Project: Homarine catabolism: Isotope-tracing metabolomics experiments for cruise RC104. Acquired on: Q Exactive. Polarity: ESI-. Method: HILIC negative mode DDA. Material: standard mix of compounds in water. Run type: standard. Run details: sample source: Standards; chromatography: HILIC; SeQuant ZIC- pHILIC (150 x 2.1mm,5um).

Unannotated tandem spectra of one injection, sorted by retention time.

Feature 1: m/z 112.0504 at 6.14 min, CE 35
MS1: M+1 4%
m/z (Th)	Abundance
58.0284	8
68.9946	21
69.0082	9
112.0505	1000

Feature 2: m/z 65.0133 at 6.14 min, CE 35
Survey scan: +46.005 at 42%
m/z (Th)	Abundance
63.9612	6
64.0055	21
64.9691	14
65.0133	1000

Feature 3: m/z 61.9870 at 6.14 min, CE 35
m/z (Th)	Abundance
61.9872	1000
61.9952	198

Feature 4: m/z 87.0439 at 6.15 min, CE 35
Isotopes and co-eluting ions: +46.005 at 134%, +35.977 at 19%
m/z (Th)	Abundance
55.0405	35
67.0193	36
87.0440	1000

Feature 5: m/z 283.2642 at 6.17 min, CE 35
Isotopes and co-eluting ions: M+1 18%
m/z (Th)	Abundance
283.2644	1000

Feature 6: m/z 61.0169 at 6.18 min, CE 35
m/z (Th)	Abundance
60.9919	1000

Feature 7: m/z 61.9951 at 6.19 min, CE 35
m/z (Th)	Abundance
61.9872	1000
61.9951	188

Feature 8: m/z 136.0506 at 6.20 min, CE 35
m/z (Th)	Abundance
56.9043	164
61.9872	243
63.9613	366
65.0132	323
65.9973	207
67.0288	191
67.0590	175
69.9442	164
73.0069	169
73.0101	160
73.0284	152
93.0333	317
94.0399	248
96.0318	196
106.9705	204
108.0557	271
118.0398	341
136.0508	1000

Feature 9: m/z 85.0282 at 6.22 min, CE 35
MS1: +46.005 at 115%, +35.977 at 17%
m/z (Th)	Abundance
82.9914	96
85.0283	1000

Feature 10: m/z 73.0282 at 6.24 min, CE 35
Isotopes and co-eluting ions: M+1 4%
m/z (Th)	Abundance
72.9919	8
73.0283	1000

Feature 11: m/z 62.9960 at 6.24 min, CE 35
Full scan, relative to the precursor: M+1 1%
m/z (Th)	Abundance
60.9920	6
62.9962	1000

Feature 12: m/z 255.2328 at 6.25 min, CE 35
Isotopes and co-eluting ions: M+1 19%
m/z (Th)	Abundance
218.2142	8
255.2330	1000

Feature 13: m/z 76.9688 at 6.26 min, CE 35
m/z (Th)	Abundance
59.9661	32
59.9841	24
76.9688	1000

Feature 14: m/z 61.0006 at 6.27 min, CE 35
m/z (Th)	Abundance
60.9919	1000

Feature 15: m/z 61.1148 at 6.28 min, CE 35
m/z (Th)	Abundance
60.9919	1000

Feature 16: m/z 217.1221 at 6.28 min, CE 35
m/z (Th)	Abundance
61.9871	1000
63.8990	873
67.0275	829
101.8970	848
127.0738	737
145.0120	993
211.0536	813

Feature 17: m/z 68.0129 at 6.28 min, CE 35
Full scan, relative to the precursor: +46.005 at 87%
m/z (Th)	Abundance
50.0024	420
53.9469	9
54.8316	10
60.0345	10
61.8501	11
65.9973	28
68.0130	1000

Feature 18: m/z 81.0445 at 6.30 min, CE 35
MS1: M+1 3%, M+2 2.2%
m/z (Th)	Abundance
64.0180	51
65.0133	173
81.0446	1000

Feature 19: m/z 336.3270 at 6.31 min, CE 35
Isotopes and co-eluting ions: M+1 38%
m/z (Th)	Abundance
58.0287	53
61.9872	17
73.0401	17
151.0506	18
173.9763	18
274.8821	61
275.7405	20
302.0137	33
318.8885	57
324.2903	18
336.3277	1000

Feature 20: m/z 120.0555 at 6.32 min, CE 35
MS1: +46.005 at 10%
m/z (Th)	Abundance
61.9871	40
65.0133	29
65.9972	17
79.0289	40
93.0334	10
105.0320	13
120.0556	1000

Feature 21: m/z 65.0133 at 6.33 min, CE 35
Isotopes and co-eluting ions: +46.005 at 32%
m/z (Th)	Abundance
64.0055	32
64.9691	9
65.0133	1000

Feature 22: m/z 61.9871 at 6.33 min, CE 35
m/z (Th)	Abundance
61.9872	1000
61.9952	195

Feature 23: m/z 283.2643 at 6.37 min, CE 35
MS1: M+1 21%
m/z (Th)	Abundance
283.2645	1000

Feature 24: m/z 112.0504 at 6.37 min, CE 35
m/z (Th)	Abundance
59.9918	29
68.0131	35
68.9946	111
69.9444	32
72.9523	34
112.0505	1000

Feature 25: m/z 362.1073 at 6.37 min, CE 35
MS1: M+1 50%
m/z (Th)	Abundance
61.9874	403
66.0041	379
72.8906	465
76.0936	364
81.0065	329
119.9952	306
128.1117	381
135.9711	366
166.0536	963
222.1598	1000
295.7939	337
343.2281	314

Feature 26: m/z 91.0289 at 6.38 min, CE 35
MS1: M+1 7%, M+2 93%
m/z (Th)	Abundance
50.0024	197
58.9175	9
59.9662	17
64.0181	38
65.0134	14
74.9896	139
75.9610	24
91.0290	1000

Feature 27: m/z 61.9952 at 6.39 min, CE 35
m/z (Th)	Abundance
61.9872	1000
61.9952	192

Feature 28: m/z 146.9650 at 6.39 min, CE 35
m/z (Th)	Abundance
61.9871	1000
105.0445	35

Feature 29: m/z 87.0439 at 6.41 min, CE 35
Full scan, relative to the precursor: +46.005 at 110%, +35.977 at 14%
m/z (Th)	Abundance
67.0059	35
72.8968	36
72.9043	31
76.0757	29
87.0440	1000

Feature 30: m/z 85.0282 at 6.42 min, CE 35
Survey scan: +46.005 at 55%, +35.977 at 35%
m/z (Th)	Abundance
76.0902	91
76.0965	79
85.0282	1000

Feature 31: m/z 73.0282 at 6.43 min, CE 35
m/z (Th)	Abundance
59.9866	6
73.0283	1000

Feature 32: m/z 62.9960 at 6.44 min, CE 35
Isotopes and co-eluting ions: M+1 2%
m/z (Th)	Abundance
60.9920	6
62.9962	1000

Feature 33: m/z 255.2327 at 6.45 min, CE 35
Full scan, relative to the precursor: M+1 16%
m/z (Th)	Abundance
255.2329	1000

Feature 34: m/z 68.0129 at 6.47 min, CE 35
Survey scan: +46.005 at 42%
m/z (Th)	Abundance
50.0024	349
65.0679	12
65.9973	32
68.0130	1000

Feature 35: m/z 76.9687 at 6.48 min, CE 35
m/z (Th)	Abundance
59.9661	32
59.9841	36
76.9689	1000

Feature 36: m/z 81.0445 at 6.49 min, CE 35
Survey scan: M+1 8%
m/z (Th)	Abundance
64.0181	50
65.0133	164
81.0446	1000

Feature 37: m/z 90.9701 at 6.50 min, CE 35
m/z (Th)	Abundance
50.0024	758
59.9661	83
64.0180	167
65.0133	81
74.9896	571
75.9610	68
79.0082	39
90.9702	1000

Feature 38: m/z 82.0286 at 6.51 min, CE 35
m/z (Th)	Abundance
50.0081	20
62.9522	27
64.0181	58
65.0134	34
65.9974	89
66.0085	94
82.0286	1000

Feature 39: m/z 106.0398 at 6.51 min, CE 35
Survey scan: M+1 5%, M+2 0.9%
m/z (Th)	Abundance
59.9953	58
64.0181	118
65.0133	140
79.0289	7
79.8735	5
106.0399	1000

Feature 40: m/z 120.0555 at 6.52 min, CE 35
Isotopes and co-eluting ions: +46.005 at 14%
m/z (Th)	Abundance
61.9093	15
61.9872	50
65.0133	34
75.9377	15
76.0247	18
76.0504	16
76.9021	17
79.0290	35
103.9189	25
120.0556	1000

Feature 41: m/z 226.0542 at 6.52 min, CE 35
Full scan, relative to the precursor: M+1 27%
m/z (Th)	Abundance
57.0334	955
61.9872	486
63.9613	46
75.8858	44
92.0492	71
93.0332	65
106.0397	53
141.0005	330
144.8381	51
156.0116	1000
180.1583	45
186.0166	67
199.0722	47
217.1307	53
226.0542	735

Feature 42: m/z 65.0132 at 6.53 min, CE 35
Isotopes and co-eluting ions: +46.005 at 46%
m/z (Th)	Abundance
64.0055	18
64.9691	9
65.0133	1000

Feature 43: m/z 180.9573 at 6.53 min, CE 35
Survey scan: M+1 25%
m/z (Th)	Abundance
59.0492	21
61.9872	34
74.9926	1000
78.9579	24
80.9156	53
95.9748	48
107.1145	22
139.0283	21
140.9646	444
158.9754	148
180.9571	32

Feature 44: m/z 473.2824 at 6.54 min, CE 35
m/z (Th)	Abundance
57.9413	10
58.0106	8
61.9872	11
64.9363	9
170.9634	8
205.1591	76
221.1901	28
306.0177	9
457.2519	39
473.2828	1000

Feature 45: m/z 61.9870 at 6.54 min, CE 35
m/z (Th)	Abundance
61.9872	1000
61.9951	182

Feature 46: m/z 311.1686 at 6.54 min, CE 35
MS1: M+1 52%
m/z (Th)	Abundance
52.9966	12
56.9945	26
73.0444	15
166.0534	33
183.0114	163
184.0189	33
188.9389	61
204.1562	12
204.9126	47
206.9497	35
218.2514	25
218.2644	47
311.1688	1000

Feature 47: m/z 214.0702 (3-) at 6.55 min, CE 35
m/z (Th)	Abundance
63.9611	8
64.9691	19
65.9570	51
66.9649	143
92.0493	46
136.0228	7
138.0386	25
142.9964	43
146.0966	63
148.1122	130
150.1188	14
158.0075	27
214.0703	1000

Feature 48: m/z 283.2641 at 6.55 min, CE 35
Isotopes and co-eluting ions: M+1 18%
m/z (Th)	Abundance
283.2643	1000

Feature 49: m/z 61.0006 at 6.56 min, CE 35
m/z (Th)	Abundance
60.9919	1000

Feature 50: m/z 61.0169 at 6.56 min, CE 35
m/z (Th)	Abundance
60.9919	1000

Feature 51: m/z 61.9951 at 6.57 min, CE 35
m/z (Th)	Abundance
61.9872	1000
61.9952	186

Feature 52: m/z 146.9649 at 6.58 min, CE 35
m/z (Th)	Abundance
61.9872	1000

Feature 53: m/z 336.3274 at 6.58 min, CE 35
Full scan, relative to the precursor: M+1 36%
m/z (Th)	Abundance
58.0286	54
61.9871	28
67.0729	21
103.9092	25
112.8648	21
120.1194	23
227.0241	32
261.1372	24
274.8813	64
318.8870	42
336.3275	1000

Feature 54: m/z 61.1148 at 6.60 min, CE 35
m/z (Th)	Abundance
60.9919	1000

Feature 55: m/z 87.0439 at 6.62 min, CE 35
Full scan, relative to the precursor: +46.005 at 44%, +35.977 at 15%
m/z (Th)	Abundance
51.2057	30
53.8035	34
54.2315	32
54.2566	29
87.0440	1000

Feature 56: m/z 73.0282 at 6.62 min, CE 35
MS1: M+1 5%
m/z (Th)	Abundance
50.9088	6
59.9223	7
73.0283	1000

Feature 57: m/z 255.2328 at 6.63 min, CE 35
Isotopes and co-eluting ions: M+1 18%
m/z (Th)	Abundance
219.1165	6
255.2329	1000

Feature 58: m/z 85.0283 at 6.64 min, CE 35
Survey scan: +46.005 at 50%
m/z (Th)	Abundance
82.8760	65
85.0283	1000

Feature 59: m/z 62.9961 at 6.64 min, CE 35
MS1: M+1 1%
m/z (Th)	Abundance
60.9919	6
62.9962	1000

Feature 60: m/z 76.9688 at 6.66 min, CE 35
m/z (Th)	Abundance
59.9661	37
59.9841	34
76.9689	1000

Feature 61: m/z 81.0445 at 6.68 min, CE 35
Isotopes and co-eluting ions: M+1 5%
m/z (Th)	Abundance
53.9984	5
64.0181	52
65.0133	197
81.0446	1000

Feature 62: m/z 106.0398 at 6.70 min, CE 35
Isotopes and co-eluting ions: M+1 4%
m/z (Th)	Abundance
59.9953	65
64.0181	104
65.0133	135
79.0288	10
106.0399	1000

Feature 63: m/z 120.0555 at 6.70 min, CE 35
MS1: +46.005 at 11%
m/z (Th)	Abundance
61.9871	66
65.0133	27
75.9607	12
79.0289	44
101.8986	14
103.9191	30
105.0321	19
120.0556	1000
